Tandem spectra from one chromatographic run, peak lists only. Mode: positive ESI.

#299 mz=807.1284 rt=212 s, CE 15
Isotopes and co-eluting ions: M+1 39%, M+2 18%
125.000 , 690
184.073 , 10000
185.077 , 657
807.126 , 2512

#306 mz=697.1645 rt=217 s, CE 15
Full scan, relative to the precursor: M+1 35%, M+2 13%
104.106 , 239
123.938 , 351
123.944 , 351
149.024 , 321
184.087 , 270
193.048 , 275
237.072 , 533
245.998 , 251
295.126 , 311
311.291 , 401
311.297 , 370
312.136 , 251
356.928 , 240
360.993 , 251
370.153 , 240
379.151 , 240
476.215 , 240
506.154 , 301
507.254 , 541
513.338 , 291
523.466 , 281
525.240 , 321
575.254 , 281
576.217 , 491
576.234 , 341
578.241 , 236
593.222 , 351
595.210 , 692
596.200 , 381
597.272 , 271
615.082 , 361
621.155 , 331
663.211 , 311
663.658 , 291
672.495 , 351
697.166 , 10000

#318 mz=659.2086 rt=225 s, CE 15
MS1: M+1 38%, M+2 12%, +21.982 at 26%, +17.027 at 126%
109.101 , 1193
121.027 , 1748
139.040 , 842
149.023 , 10000
150.027 , 1247
193.049 , 9492
194.052 , 1176
257.117 , 1008
301.144 , 1726
325.070 , 899
341.058 , 1061
341.067 , 2491
342.068 , 1061
385.088 , 1539
385.098 , 786
386.092 , 643
533.103 , 1144
534.112 , 463
560.256 , 889
576.232 , 1526
659.208 , 7983

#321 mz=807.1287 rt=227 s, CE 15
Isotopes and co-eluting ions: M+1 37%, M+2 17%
125.000 , 625
184.073 , 10000
185.076 , 456
807.128 , 3711

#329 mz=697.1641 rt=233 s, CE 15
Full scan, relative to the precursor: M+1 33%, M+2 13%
105.107 , 688
121.029 , 492
138.129 , 510
141.090 , 619
143.072 , 689
149.021 , 1984
193.045 , 510
237.073 , 601
237.130 , 564
276.095 , 510
311.301 , 1469
313.302 , 528
323.191 , 601
326.069 , 564
372.156 , 746
376.200 , 564
419.760 , 528
438.213 , 546
498.356 , 528
513.744 , 510
516.855 , 510
521.982 , 947
564.226 , 528
573.925 , 583
577.130 , 660
578.208 , 546
578.236 , 656
579.234 , 1311
594.205 , 619
605.299 , 728
633.152 , 801
637.270 , 564
661.576 , 564
695.571 , 564
697.155 , 10000
697.172 , 9761

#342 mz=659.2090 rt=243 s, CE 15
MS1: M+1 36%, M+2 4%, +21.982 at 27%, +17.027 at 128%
109.102 , 1357
121.028 , 1501
149.023 , 10000
150.027 , 538
193.049 , 7026
194.052 , 625
237.075 , 514
257.117 , 791
301.141 , 457
341.062 , 2091
385.091 , 1794
386.093 , 512
533.103 , 651
576.228 , 460
659.209 , 4282

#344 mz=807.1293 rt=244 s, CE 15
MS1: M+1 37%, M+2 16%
125.000 , 640
184.073 , 10000
185.074 , 409
807.117 , 2556
807.133 , 7534

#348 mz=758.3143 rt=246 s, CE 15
109.102 , 564
147.064 , 566
149.024 , 2206
184.073 , 10000
185.077 , 555
193.049 , 1843
221.085 , 1171
257.115 , 596
281.051 , 2764
282.050 , 804
301.143 , 1066
341.017 , 1362
341.066 , 491
342.017 , 432
355.069 , 414
415.039 , 563
467.166 , 620
741.285 , 1385
741.303 , 592
742.287 , 648

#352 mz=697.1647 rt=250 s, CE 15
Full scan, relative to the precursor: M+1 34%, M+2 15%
123.942 , 160
146.983 , 136
149.022 , 345
156.121 , 170
237.077 , 175
266.151 , 136
311.293 , 836
320.991 , 141
360.098 , 175
367.174 , 136
385.100 , 194
385.875 , 165
403.115 , 160
427.371 , 190
434.704 , 146
454.229 , 141
459.246 , 136
463.217 , 160
523.469 , 136
532.191 , 146
538.339 , 165
541.844 , 165
556.213 , 160
562.229 , 146
576.240 , 136
577.146 , 204
577.236 , 146
578.243 , 219
579.323 , 136
628.422 , 146
635.524 , 151
636.326 , 155
661.904 , 160
687.936 , 190
689.771 , 160
697.165 , 10000

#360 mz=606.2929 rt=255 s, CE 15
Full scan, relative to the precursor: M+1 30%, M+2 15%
104.106 , 6162
147.067 , 517
221.083 , 1699
266.999 , 1240
281.051 , 1027
355.067 , 2571
400.983 , 569
547.219 , 10000
548.222 , 3506
549.213 , 443
549.230 , 784
606.296 , 5742

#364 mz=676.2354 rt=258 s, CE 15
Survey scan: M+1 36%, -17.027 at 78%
109.101 , 1048
121.028 , 1259
149.023 , 10000
150.027 , 523
193.050 , 8467
194.052 , 492
257.118 , 1208
301.144 , 2996
302.149 , 498
341.065 , 4277
342.069 , 620
385.090 , 3845
386.095 , 881
493.183 , 1119
533.107 , 1196
534.111 , 673
576.231 , 628
641.198 , 1348
659.209 , 9258
660.213 , 3655
661.213 , 944

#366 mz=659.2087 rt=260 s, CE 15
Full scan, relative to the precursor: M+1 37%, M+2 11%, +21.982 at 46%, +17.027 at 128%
109.101 , 830
121.029 , 1199
149.023 , 10000
150.026 , 620
193.049 , 6060
194.051 , 465
237.075 , 1276
257.117 , 504
301.144 , 1406
341.064 , 2539
385.091 , 1128
533.104 , 701
659.209 , 6074

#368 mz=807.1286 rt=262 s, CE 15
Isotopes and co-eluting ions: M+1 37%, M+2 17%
125.000 , 858
184.073 , 10000
185.077 , 412
576.229 , 535
807.127 , 9141

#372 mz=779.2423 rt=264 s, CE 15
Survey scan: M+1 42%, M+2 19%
125.001 , 967
184.073 , 10000
576.239 , 773
592.202 , 742
597.481 , 975
779.240 , 4211

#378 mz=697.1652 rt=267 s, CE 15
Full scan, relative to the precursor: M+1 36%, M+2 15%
123.940 , 629
135.043 , 476
166.088 , 391
166.955 , 493
174.057 , 510
193.035 , 476
193.048 , 544
240.866 , 390
298.272 , 985
311.232 , 578
311.297 , 1172
312.301 , 561
325.995 , 374
386.098 , 442
410.060 , 476
453.163 , 391
458.697 , 527
459.251 , 561
496.322 , 561
509.423 , 612
514.230 , 544
536.308 , 442
561.263 , 629
562.261 , 781
576.235 , 1036
577.235 , 391
595.206 , 504
596.224 , 374
598.222 , 934
629.009 , 476
639.453 , 544
666.083 , 493
680.481 , 442
697.163 , 10000

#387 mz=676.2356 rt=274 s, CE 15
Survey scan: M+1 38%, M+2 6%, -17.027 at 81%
109.101 , 1194
121.028 , 1686
139.040 , 544
149.023 , 10000
150.028 , 864
193.045 , 2418
193.051 , 6440
194.054 , 412
257.111 , 544
257.120 , 717
301.142 , 3987
313.067 , 446
341.064 , 3013
341.072 , 1305
342.062 , 548
385.090 , 5054
386.096 , 1356
387.101 , 401
493.183 , 945
533.103 , 2433
534.105 , 411
560.256 , 615
576.235 , 2769
577.235 , 450
578.248 , 508
592.199 , 758
592.212 , 443
641.189 , 437
641.204 , 939
659.209 , 9233
660.208 , 3789

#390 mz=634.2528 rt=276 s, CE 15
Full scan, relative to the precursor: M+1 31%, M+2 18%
531.181 , 470
531.191 , 1329
547.185 , 10000
548.186 , 2231
549.184 , 1549
550.185 , 430
560.259 , 545
576.234 , 1494
577.237 , 481
634.255 , 3000

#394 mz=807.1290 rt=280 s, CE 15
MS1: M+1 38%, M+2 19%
125.000 , 499
184.073 , 10000
185.079 , 542
576.235 , 540
623.502 , 497
807.129 , 7500

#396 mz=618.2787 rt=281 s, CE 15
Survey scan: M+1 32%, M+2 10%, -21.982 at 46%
121.029 , 457
149.023 , 1638
193.050 , 1236
257.089 , 753
363.098 , 989
385.092 , 412
515.216 , 1449
516.218 , 663
531.210 , 10000
532.204 , 528
532.216 , 2344
533.214 , 820
577.123 , 429
577.134 , 748
618.278 , 6558

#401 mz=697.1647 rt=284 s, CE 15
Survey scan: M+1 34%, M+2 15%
112.895 , 676
139.040 , 587
149.023 , 534
156.081 , 641
166.062 , 908
171.044 , 569
184.069 , 427
185.099 , 587
206.122 , 641
207.029 , 694
225.060 , 445
250.916 , 534
268.996 , 445
281.105 , 445
293.289 , 463
311.294 , 1396
318.937 , 569
341.011 , 427
387.100 , 463
441.318 , 534
483.250 , 498
511.201 , 609
515.685 , 997
536.227 , 463
547.449 , 463
548.248 , 890
580.628 , 729
587.257 , 445
594.535 , 463
640.235 , 516
640.650 , 463
645.571 , 794
659.139 , 569
680.009 , 498
694.539 , 552
697.167 , 10000

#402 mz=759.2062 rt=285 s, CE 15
109.101 , 723
147.066 , 1248
147.070 , 421
149.024 , 2742
149.043 , 438
184.074 , 10000
185.075 , 833
193.048 , 1398
193.054 , 407
207.032 , 865
221.085 , 1625
222.084 , 480
257.118 , 475
266.992 , 540
281.051 , 5068
282.044 , 703
282.055 , 474
283.054 , 461
301.142 , 995
326.967 , 939
341.016 , 2133
341.064 , 1068
342.016 , 753
343.012 , 766
343.023 , 428
355.069 , 458
415.033 , 676
429.089 , 598
467.163 , 801
575.261 , 424
741.290 , 984
742.284 , 476
742.300 , 569

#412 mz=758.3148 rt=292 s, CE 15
109.101 , 1152
125.001 , 1560
147.066 , 798
149.023 , 3545
184.073 , 10000
193.050 , 2673
194.053 , 410
207.032 , 888
221.083 , 1431
257.118 , 762
266.997 , 1219
281.051 , 6245
282.050 , 1520
283.045 , 406
301.142 , 2003
326.969 , 737
341.017 , 2637
341.064 , 1729
342.019 , 581
415.032 , 531
417.034 , 438
429.089 , 592
430.081 , 417
467.171 , 1631
504.101 , 671
575.262 , 892
724.284 , 420
741.288 , 4824
742.284 , 977
743.291 , 656

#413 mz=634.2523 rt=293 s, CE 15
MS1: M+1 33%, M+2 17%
149.023 , 464
193.048 , 428
531.189 , 1584
532.192 , 457
547.185 , 10000
548.182 , 1903
548.193 , 1193
549.182 , 1559
576.232 , 1154
621.152 , 680
621.166 , 479
634.254 , 4128

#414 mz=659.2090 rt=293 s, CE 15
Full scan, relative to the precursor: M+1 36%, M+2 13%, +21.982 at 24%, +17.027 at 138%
109.101 , 1726
121.029 , 2058
149.023 , 10000
150.026 , 948
193.049 , 7783
257.119 , 493
301.145 , 823
341.057 , 1326
341.067 , 1903
342.067 , 407
385.091 , 1290
386.097 , 401
493.187 , 600
533.101 , 675
560.260 , 642
576.234 , 1204
577.238 , 848
659.211 , 5508

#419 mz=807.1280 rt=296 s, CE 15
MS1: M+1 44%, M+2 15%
125.001 , 925
149.025 , 383
184.073 , 8887
185.076 , 965
592.215 , 370
623.500 , 527
624.494 , 435
807.127 , 10000

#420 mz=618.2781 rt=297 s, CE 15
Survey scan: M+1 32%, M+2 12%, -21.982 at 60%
121.028 , 1210
149.023 , 4976
164.002 , 653
190.017 , 407
193.049 , 3418
237.075 , 893
257.086 , 600
341.061 , 436
363.093 , 548
385.090 , 919
515.217 , 2465
531.210 , 10000
532.214 , 2869
533.200 , 432
533.216 , 784
534.210 , 484
577.132 , 3184
618.278 , 6465

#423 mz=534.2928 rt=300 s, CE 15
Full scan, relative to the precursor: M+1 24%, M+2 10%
104.107 , 10000
147.064 , 806
148.003 , 2494
149.021 , 623
149.026 , 771
193.049 , 1473
265.022 , 839
281.049 , 3574
281.055 , 1631
282.054 , 584
283.047 , 695
326.958 , 438
337.252 , 417
385.088 , 438
395.254 , 822
413.259 , 1179
475.219 , 7666
475.230 , 2622
476.220 , 841
476.237 , 818
477.222 , 834
477.229 , 486
484.241 , 699
484.250 , 1014
500.225 , 403
502.261 , 1339
520.265 , 487
534.290 , 5054

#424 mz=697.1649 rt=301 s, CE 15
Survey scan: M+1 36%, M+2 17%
123.938 , 499
149.094 , 681
193.050 , 1021
268.257 , 681
297.081 , 612
309.700 , 703
311.296 , 2268
311.331 , 522
312.300 , 1043
318.933 , 839
354.951 , 522
364.375 , 681
385.090 , 1406
441.185 , 726
485.393 , 726
502.929 , 635
523.290 , 1338
523.325 , 567
523.454 , 567
539.256 , 544
540.212 , 522
575.421 , 522
576.665 , 635
577.232 , 635
580.138 , 612
584.410 , 522
585.605 , 884
610.286 , 1248
612.591 , 590
638.201 , 567
664.446 , 612
668.579 , 817
679.661 , 771
697.164 , 10000

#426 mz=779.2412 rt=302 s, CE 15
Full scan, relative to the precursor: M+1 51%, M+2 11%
104.108 , 433
184.074 , 10000
576.224 , 757
597.481 , 450
721.485 , 492
779.244 , 5573

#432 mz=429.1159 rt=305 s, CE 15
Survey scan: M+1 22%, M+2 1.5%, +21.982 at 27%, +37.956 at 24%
121.028 , 2313
149.023 , 10000
150.027 , 1083
193.049 , 9419
194.052 , 905
237.075 , 2930
238.076 , 506
311.293 , 525
341.064 , 4666
342.069 , 700
385.090 , 3926
386.094 , 567
429.114 , 6172

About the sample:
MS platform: Waters SYNAPT G2-S
